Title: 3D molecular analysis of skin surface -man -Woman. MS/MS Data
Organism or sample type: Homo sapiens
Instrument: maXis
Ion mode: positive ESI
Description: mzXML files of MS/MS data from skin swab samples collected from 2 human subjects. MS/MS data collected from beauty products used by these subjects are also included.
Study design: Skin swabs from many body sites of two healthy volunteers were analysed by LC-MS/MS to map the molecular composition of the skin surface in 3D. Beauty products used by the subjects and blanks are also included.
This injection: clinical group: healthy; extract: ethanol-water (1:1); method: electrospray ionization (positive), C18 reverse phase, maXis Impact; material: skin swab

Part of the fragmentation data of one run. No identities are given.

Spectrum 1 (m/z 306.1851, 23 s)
"89.8957","1812"
"129.0626","2751"
"132.1003","4705"
"143.1207","3589"
"147.0780","5957"
"152.0698","1812"
"175.0717","6479"
"176.0824","3206"
"186.0198","1917"
"216.1043","1917"
"219.1342","10000"
"229.0383","1777"
"231.0213","1777"
"247.0520","1881"
"249.0893","1986"
"270.1439","2751"
"288.1602","2300"
"289.1624","1881"

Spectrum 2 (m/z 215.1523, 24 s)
"100.0423","5669"
"109.0691","1778"
"116.0721","10000"
"119.0667","5445"
"123.0538","3222"
"125.0731","5224"
"153.0530","2111"
"171.1126","3000"
"171.1465","4335"
"174.9870","3556"
"183.1027","3779"
"198.0418","5999"
"199.1411","3556"
"210.9829","4445"

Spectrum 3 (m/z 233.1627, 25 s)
"96.0621","2732"
"113.9631","3044"
"134.1037","2856"
"146.0445","5220"
"164.9909","3105"
"170.9901","3726"
"174.1192","4163"
"175.1105","3479"
"188.1188","3354"
"189.9924","3105"
"191.0417","3291"
"202.0468","2546"
"211.9265","2795"
"217.9775","2610"
"225.0262","2732"
"231.0860","5405"
"231.1735","10000"
"231.1966","4099"

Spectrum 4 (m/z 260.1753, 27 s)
"110.0459","3445"
"111.0796","4285"
"127.0123","3193"
"129.0659","4622"
"131.0676","4453"
"145.0865","3362"
"148.0547","3193"
"166.0816","4707"
"188.9925","5464"
"194.0266","5796"
"197.1265","10000"
"200.1222","3193"
"214.0466","4285"
"225.1456","3445"
"231.1118","3362"
"242.1746","3782"
"242.9588","3613"
"243.1330","7480"

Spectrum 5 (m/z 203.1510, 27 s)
"112.0359","3959"
"113.0239","5743"
"114.0565","9502"
"114.0757","4853"
"121.0639","3959"
"123.0801","5049"
"156.0313","4653"
"156.1357","5347"
"157.1319","4355"
"157.1494","4853"
"158.0388","3167"
"162.0758","5743"
"167.0695","4853"
"170.9484","3663"
"174.9051","3167"
"186.0765","10000"
"193.1101","4159"
"201.1369","4257"

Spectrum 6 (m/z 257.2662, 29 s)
"110.0709","4490"
"136.1253","4795"
"137.1255","5713"
"177.0407","5508"
"195.1285","4592"
"197.0821","5308"
"198.1535","4695"
"200.0855","3774"
"212.8660","5103"
"216.0074","6021"
"232.8363","3674"
"234.1317","4795"
"237.0334","4490"
"239.0475","3877"
"239.1510","10000"
"242.1471","4285"
"243.1323","4695"
"255.1348","4897"

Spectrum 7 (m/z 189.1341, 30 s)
"95.8925","4944"
"118.0632","5806"
"131.0015","4622"
"131.0243","3226"
"131.9625","4944"
"132.1069","6234"
"143.0800","3869"
"143.1192","10000"
"144.9787","4300"
"145.1033","5375"
"145.9387","3117"
"148.9787","5375"
"149.9689","4516"
"151.0749","3654"
"158.9859","5481"
"167.9849","4728"

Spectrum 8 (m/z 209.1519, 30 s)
"109.0628","4832"
"120.0850","4153"
"131.0699","2795"
"134.1037","4067"
"135.0502","2966"
"150.9355","2881"
"169.9819","4407"
"174.1323","4153"
"175.1446","3135"
"183.0675","3645"
"186.0114","3135"
"189.1129","3728"
"193.0106","3135"
"193.0963","3560"
"201.0466","4832"
"207.1113","6270"
"207.1425","10000"
"209.1497","3899"

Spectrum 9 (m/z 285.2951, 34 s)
"127.0346","5774"
"136.0789","6482"
"152.0597","5072"
"156.0785","5636"
"183.1105","5492"
"192.9746","5774"
"211.1024","4367"
"219.2013","6902"
"223.1731","5918"
"225.1096","6482"
"226.0691","5774"
"244.9447","7185"
"253.1189","5636"
"265.0337","6200"
"267.1210","5918"
"268.2638","4226"
"283.0781","7185"
"283.1742","10000"

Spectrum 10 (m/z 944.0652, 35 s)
"205.0972","10000"
"206.1033","6473"
"228.0873","7504"
"229.1073","6031"
"295.1607","5000"
"301.0326","5442"
"344.2086","5588"
"355.9782","8823"
"372.7595","5442"
"458.0531","5885"
"662.8512","6031"
"663.0767","6765"
"671.8631","5296"
"695.8685","5150"
"751.3819","5296"
"753.0466","5296"
"761.8534","8239"
"861.2722","5442"

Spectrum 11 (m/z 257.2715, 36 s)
"98.9863","6531"
"102.0970","4264"
"115.0854","5466"
"130.0557","4666"
"163.1555","6266"
"169.0905","5732"
"197.0821","5997"
"209.0853","5197"
"211.0379","4666"
"213.0897","5466"
"219.2140","7733"
"228.9567","4264"
"233.0885","8529"
"237.1499","5197"
"237.2245","10000"
"239.1536","6797"
"239.2045","5732"
"255.1271","5197"

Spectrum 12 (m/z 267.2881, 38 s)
"112.9964","6140"
"143.0514","7898"
"144.0839","10000"
"146.9984","6843"
"151.1140","7719"
"153.1316","7719"
"166.0970","8073"
"188.0701","8949"
"189.1320","8247"
"191.0224","6843"
"198.0079","8949"
"223.0483","7545"
"226.9497","7719"
"229.0019","9123"
"229.1224","7898"
"237.2296","6320"
"265.1019","7196"
"265.1343","5792"
